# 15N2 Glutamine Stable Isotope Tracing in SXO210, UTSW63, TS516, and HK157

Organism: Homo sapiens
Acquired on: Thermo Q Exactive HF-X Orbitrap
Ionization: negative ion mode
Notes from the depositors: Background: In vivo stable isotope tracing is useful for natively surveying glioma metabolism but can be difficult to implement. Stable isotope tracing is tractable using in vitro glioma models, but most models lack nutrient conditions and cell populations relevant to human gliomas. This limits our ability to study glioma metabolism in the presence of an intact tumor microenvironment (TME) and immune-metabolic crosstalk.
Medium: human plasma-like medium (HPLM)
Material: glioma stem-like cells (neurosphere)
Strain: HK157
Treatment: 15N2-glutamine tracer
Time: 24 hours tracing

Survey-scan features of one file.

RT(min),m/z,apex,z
4.15,168.989,1.9e7,-
4.17,73.029,3.1e6,-
4.25,141.017,3.1e6,-
4.29,94.981,4.3e6,-
4.31,229.048,6.8e6,-
4.31,141.017,3.3e6,-
4.31,101.061,2.6e6,-
4.31,119.035,1.5e6,-
4.31,172.958,1.0e6,-
4.33,156.991,1.0e6,-
4.36,124.999,6.7e6,-
4.38,87.045,1.0e6,-
4.40,124.999,6.7e6,-
4.42,73.029,2.7e6,-
4.42,156.991,1.2e6,-
4.44,168.989,1.9e7,-
4.46,166.054,8.0e5,-
4.48,164.010,9.9e5,-
4.52,229.048,8.1e6,-
4.54,73.029,2.7e6,-
4.54,156.991,1.3e6,-
4.58,124.999,5.3e6,-
4.58,94.981,3.6e6,-
4.58,101.061,2.4e6,-
4.62,124.999,5.1e6,1
4.62,101.061,2.6e6,-
4.62,112.051,1.8e6,1
4.66,119.035,1.8e6,-
4.68,94.981,3.2e6,-
4.70,168.989,1.7e7,-
4.74,229.048,9.0e6,-
4.74,141.017,4.3e6,-
4.74,220.101,3.9e6,1
4.74,73.029,2.7e6,-
4.74,101.061,2.4e6,-
4.75,87.045,9.8e5,-
4.79,124.999,4.7e6,-
4.79,141.017,4.7e6,-
4.79,185.010,1.5e6,-
4.79,109.004,8.5e5,-
4.81,229.048,1.0e7,-
4.81,155.002,1.8e6,-
4.81,223.037,1.7e6,-
4.81,156.991,1.5e6,-
4.85,168.989,1.5e7,-
4.85,124.999,4.4e6,-
4.89,166.054,8.1e5,-
4.93,172.958,9.5e5,-
4.95,229.048,9.9e6,-
4.97,73.029,2.3e6,-
4.99,141.017,5.4e6,-
4.99,109.004,7.9e5,-
5.01,230.051,1.0e6,1
5.05,124.999,4.3e6,-
5.05,94.981,2.1e6,-
5.09,185.010,1.4e6,-
5.09,223.037,1.4e6,-
5.09,172.958,9.0e5,-
5.17,103.040,1.0e6,1
5.18,141.017,6.8e6,-
5.18,103.040,1.2e6,1
5.26,87.009,1.4e6,1
5.28,185.010,1.2e6,-
5.32,73.029,2.0e6,-
5.34,229.048,9.4e6,-
5.38,124.999,3.6e6,-
5.38,101.061,2.2e6,-
5.40,229.048,9.8e6,-
5.40,212.021,1.5e6,-
5.40,73.029,1.4e6,-
5.46,141.017,9.1e6,-
5.50,168.989,9.7e6,-
5.50,164.072,2.2e6,1
5.54,124.999,3.5e6,-
5.54,223.037,1.3e6,-
5.54,172.958,1.0e6,-
5.56,212.021,1.6e6,-
5.56,185.010,1.1e6,-
5.63,156.991,2.7e6,-
5.65,124.999,3.4e6,-
5.65,119.035,3.1e6,-
5.67,130.087,3.1e6,1
5.69,156.991,2.8e6,-
5.73,218.103,7.7e5,1
5.79,185.994,7.9e5,-
5.83,119.035,2.8e6,-
5.85,73.029,1.3e6,-
5.87,146.966,8.3e6,-
5.87,168.989,7.9e6,-
5.89,136.015,1.9e6,-
5.91,146.966,1.2e7,-
5.91,73.029,1.3e6,-
5.97,162.940,8.9e5,-
5.98,185.994,7.8e5,-
6.02,229.048,3.9e6,-
6.02,72.993,7.7e5,-
6.04,124.999,2.8e6,-
6.04,73.029,1.0e6,-
6.08,89.024,3.3e6,1
6.08,185.010,9.8e5,-
6.10,155.002,1.2e6,-
6.12,124.999,3.2e6,-
6.14,89.024,3.1e7,1
6.14,101.061,1.8e6,-
6.16,89.024,4.1e7,1
6.16,187.042,1.8e6,1
6.16,171.027,1.0e6,1
6.18,89.024,4.7e7,1
6.20,89.024,3.9e7,1
6.24,124.999,2.9e6,-
6.26,141.017,1.1e7,-
6.26,156.991,3.1e6,-
6.26,73.029,1.0e6,-
6.32,141.017,1.2e7,-
6.32,212.021,1.2e6,-
6.34,110.036,9.2e5,-
6.38,119.035,3.0e6,-
6.41,116.035,9.1e5,1
6.47,114.056,4.8e6,1
6.49,119.035,3.5e6,-
6.49,116.071,1.1e6,-
6.49,185.010,9.1e5,-
6.51,196.059,1.2e6,1
6.53,114.056,1.0e7,1
6.53,115.053,1.5e6,1
6.53,212.021,1.3e6,-
6.55,168.989,6.3e6,-
6.57,237.091,9.2e5,-
6.59,124.999,2.3e6,-
6.59,129.032,8.2e5,1
6.61,128.035,1.7e6,1
6.63,127.001,1.9e6,1
6.63,89.024,1.6e6,-
6.71,237.091,1.5e7,1
6.71,229.048,3.2e6,-
6.71,156.991,2.7e6,-
6.71,259.073,1.3e6,1
6.71,319.094,1.3e6,1
6.72,141.017,1.1e7,-
6.72,168.989,6.5e6,-
6.72,124.999,2.6e6,-
6.74,156.991,3.0e6,-
6.78,217.003,1.0e6,-
6.80,124.999,2.5e6,-
6.80,201.025,7.7e5,1
6.82,141.017,1.1e7,1
6.82,172.958,1.1e6,-
6.82,146.046,9.7e5,1
6.84,156.991,2.8e6,-
6.90,101.061,1.5e6,-
6.90,89.024,9.9e5,-
6.92,102.020,2.7e6,1
6.92,156.991,2.4e6,-
6.94,102.020,2.2e6,1
6.94,212.021,1.1e6,-
6.96,180.066,1.2e6,1
6.98,73.029,9.6e5,-
7.00,172.958,1.1e6,-
7.00,146.966,8.3e5,-
7.08,146.966,1.1e6,-
7.10,73.029,1.1e6,-
7.12,101.061,1.7e6,-
7.14,168.989,7.5e6,-
7.14,155.002,2.4e6,-
7.14,229.048,2.4e6,-
7.14,124.999,1.9e6,-
7.14,212.021,1.1e6,-
7.14,185.010,9.0e5,-
7.19,181.071,2.0e6,1
7.21,168.989,8.0e6,-
7.21,196.074,6.4e6,1
7.21,141.017,6.3e6,-
7.23,73.029,1.2e6,-
7.25,229.048,2.5e6,-
7.25,136.015,1.6e6,-
7.25,217.048,1.1e6,1
7.25,212.021,1.1e6,-
7.27,119.035,2.7e6,-
7.29,73.029,1.2e6,-
7.33,124.999,1.7e6,-
7.35,217.030,2.5e6,-
7.37,200.023,1.8e6,-
7.37,94.980,1.1e6,-
7.39,215.033,7.7e6,-
7.43,135.030,3.0e6,1
7.43,172.958,1.0e6,-
7.43,88.004,8.3e5,-
7.45,73.029,1.4e6,-
7.47,130.051,1.6e6,1
7.49,88.040,5.7e6,-
7.49,170.997,2.5e6,1
7.50,167.021,1.7e7,1
7.50,229.048,2.8e6,-
7.50,124.999,1.6e6,-
7.50,188.021,1.5e6,1
7.50,283.113,1.3e6,1
7.50,242.080,7.7e5,1
7.52,88.040,7.8e6,-
7.52,130.062,2.9e6,1
7.52,245.043,2.4e6,1
7.54,168.989,9.3e6,-
7.54,165.019,1.9e6,-
7.54,335.049,1.6e6,1
7.56,88.040,8.5e6,-
7.58,118.051,6.3e6,1
7.60,88.040,1.3e7,1
7.60,89.037,2.3e6,1
7.60,101.061,1.9e6,-
7.62,88.040,1.2e7,1
7.62,94.925,1.9e6,-
7.62,94.980,1.4e6,-
7.64,89.037,2.3e6,1
7.66,229.048,2.5e6,-
7.66,96.970,2.0e6,-
7.68,168.989,9.5e6,-
7.68,92.928,4.3e6,-
7.68,165.019,2.8e6,-
7.68,124.007,1.5e6,-
7.70,217.030,6.8e6,1
7.70,225.019,5.7e6,1
7.70,154.062,5.0e6,-
7.70,198.954,2.6e6,-
7.70,229.013,2.0e6,-
7.70,110.899,1.7e6,-
7.70,131.991,1.4e6,-
7.70,156.043,1.3e6,-
7.70,216.036,1.1e6,1
7.70,319.006,8.6e5,-
7.72,94.925,7.1e6,-
7.72,208.934,4.2e6,-
7.72,258.921,3.1e6,-
7.72,108.902,2.7e6,-
7.72,330.919,2.3e6,1
7.72,252.941,1.4e6,-
7.72,96.922,9.8e5,-
7.72,98.967,9.6e5,-
7.72,257.924,7.9e5,-
7.73,110.899,1.8e6,-
7.73,312.908,1.6e6,1
7.73,89.024,1.2e6,-
7.73,108.012,1.2e6,-
7.73,146.059,1.1e6,-
7.73,70.946,9.1e5,-
7.75,168.989,1.3e7,-
7.75,92.928,8.7e6,-
7.75,129.994,1.6e6,-
7.75,79.957,1.1e6,-
7.77,181.966,2.6e6,-
7.77,198.954,2.5e6,-
7.77,210.931,2.0e6,-
7.77,308.098,1.4e6,1
7.79,124.007,6.2e7,1
7.79,147.056,2.3e7,-
7.79,146.059,2.3e7,1
7.79,215.033,2.1e7,-
7.79,145.062,1.8e7,1
7.79,217.029,6.4e6,-
7.79,271.004,3.4e6,1
7.79,377.085,1.3e6,1
7.79,183.963,1.1e6,-
7.79,286.978,8.3e5,-
7.81,124.007,4.1e7,1
7.81,96.970,3.8e6,-
7.81,314.057,2.0e6,-
7.81,316.054,1.3e6,-
7.81,98.967,1.1e6,-
7.81,403.095,9.8e5,-
7.83,229.048,2.6e6,-
7.83,124.999,1.2e6,-
7.85,146.059,2.1e7,-
7.85,145.062,1.7e7,1
7.85,128.035,1.2e6,-
7.87,147.056,2.4e7,1
7.87,129.045,1.2e6,-
7.87,128.048,9.8e5,-
7.87,127.051,9.1e5,-
7.89,229.048,2.6e6,-
7.89,92.928,1.7e6,-
7.89,94.980,1.6e6,-
7.89,540.054,9.6e5,-
7.89,172.958,9.4e5,-
7.89,204.017,8.6e5,-
7.91,155.002,4.0e6,-
7.91,124.999,1.3e6,-
7.91,205.014,1.0e6,1
7.91,94.925,1.0e6,-
7.92,141.017,3.0e6,-
7.92,73.029,1.3e6,-
7.96,74.025,9.8e5,-
7.98,94.981,2.5e6,-
7.98,169.015,1.4e6,-
7.98,73.029,1.3e6,-
8.00,132.043,8.0e5,1
8.02,168.989,9.9e6,-
8.02,74.025,8.4e6,1
8.02,131.046,5.9e6,1
8.04,74.025,1.1e7,1
8.06,165.019,3.9e6,-
8.06,172.958,2.3e6,-
8.08,74.025,1.4e7,1
8.08,94.981,2.4e6,-
8.08,73.029,1.3e6,-
8.08,104.035,1.3e6,-
8.12,78.959,1.1e6,-
8.14,242.080,3.4e6,1
8.14,168.043,3.4e6,1
8.14,214.048,3.0e6,1
8.14,169.015,1.5e6,-
8.14,146.046,1.1e6,-
8.16,306.076,3.3e7,1
8.16,307.073,7.6e6,1
8.16,73.029,1.5e6,-
8.16,136.015,1.4e6,-
8.16,272.089,1.2e6,1
8.18,168.989,9.7e6,-
8.18,328.058,2.2e6,1
8.18,344.032,9.4e5,1
8.20,104.035,6.2e6,1
8.20,102.056,1.1e6,-
8.21,165.019,4.1e6,-
8.21,119.035,3.1e6,1
8.21,169.015,1.8e6,-
8.21,73.029,1.4e6,-
8.23,103.053,1.3e6,-
8.25,152.002,2.0e6,-
8.27,146.046,7.3e7,1
8.27,147.043,2.5e7,1
8.27,128.035,5.7e6,1
8.27,147.049,3.5e6,1
8.27,103.053,2.0e6,1
8.27,129.032,1.7e6,1
8.29,102.056,6.1e6,1
8.29,315.081,2.2e6,1
8.29,129.032,1.7e6,1
8.29,168.028,1.6e6,-
8.29,316.078,1.6e6,1
8.31,147.043,2.2e7,1
8.31,171.041,1.7e6,1
8.31,132.030,1.6e6,-
8.33,168.989,1.1e7,-
8.33,73.029,1.3e6,-
8.37,88.040,2.2e6,1
8.37,172.958,1.3e6,-
8.39,133.027,6.9e6,1
8.39,165.019,4.3e6,-
8.39,141.017,2.2e6,-
8.39,169.015,1.7e6,-
8.41,88.040,2.5e6,1
8.43,132.030,2.6e7,1
8.43,133.027,8.2e6,1
8.48,172.958,1.8e6,-
8.50,329.030,3.0e6,1
8.52,141.017,2.5e6,-
8.52,94.980,2.1e6,1
8.52,73.029,1.5e6,-
8.52,231.018,1.2e6,1
8.54,172.958,2.1e6,-
8.54,208.934,7.9e5,-
8.60,140.012,3.8e6,1
8.60,155.002,2.3e6,-
8.62,188.056,3.4e6,1
8.62,229.048,1.7e6,-
8.62,189.053,1.2e6,1
8.64,179.056,1.2e6,-
8.64,261.073,9.6e5,1
8.66,140.012,6.7e6,1
8.66,165.019,6.3e6,1
8.66,101.061,2.0e6,-
8.66,161.045,1.3e6,-
8.68,121.029,1.6e6,-
8.72,179.056,1.9e7,1
8.72,239.077,8.6e6,-
8.72,215.033,6.1e6,1
8.72,343.995,2.1e6,1
8.72,229.048,1.8e6,-
8.72,361.007,9.3e5,1
8.74,175.038,2.2e6,-
8.74,283.030,1.7e6,1
8.76,367.105,1.7e6,1
8.76,87.009,8.2e5,-
8.76,156.991,7.9e5,-
8.78,175.044,3.0e6,1
8.78,73.029,1.5e6,1
8.78,240.080,8.2e5,1
8.79,315.041,1.5e7,1
8.79,168.989,1.0e7,-
8.79,141.017,2.5e6,-
8.79,119.035,1.8e6,-
8.83,141.017,1.9e6,-
8.85,174.040,7.0e7,1
8.85,175.038,1.9e7,1
8.85,78.959,4.9e6,-
8.85,130.051,3.1e6,1
8.85,88.040,1.5e6,1
8.87,221.060,4.9e6,-
8.89,210.028,4.6e6,1
8.89,232.010,9.6e5,-
8.91,78.959,5.1e6,-
8.91,333.059,1.3e6,1
8.93,221.060,6.6e6,1
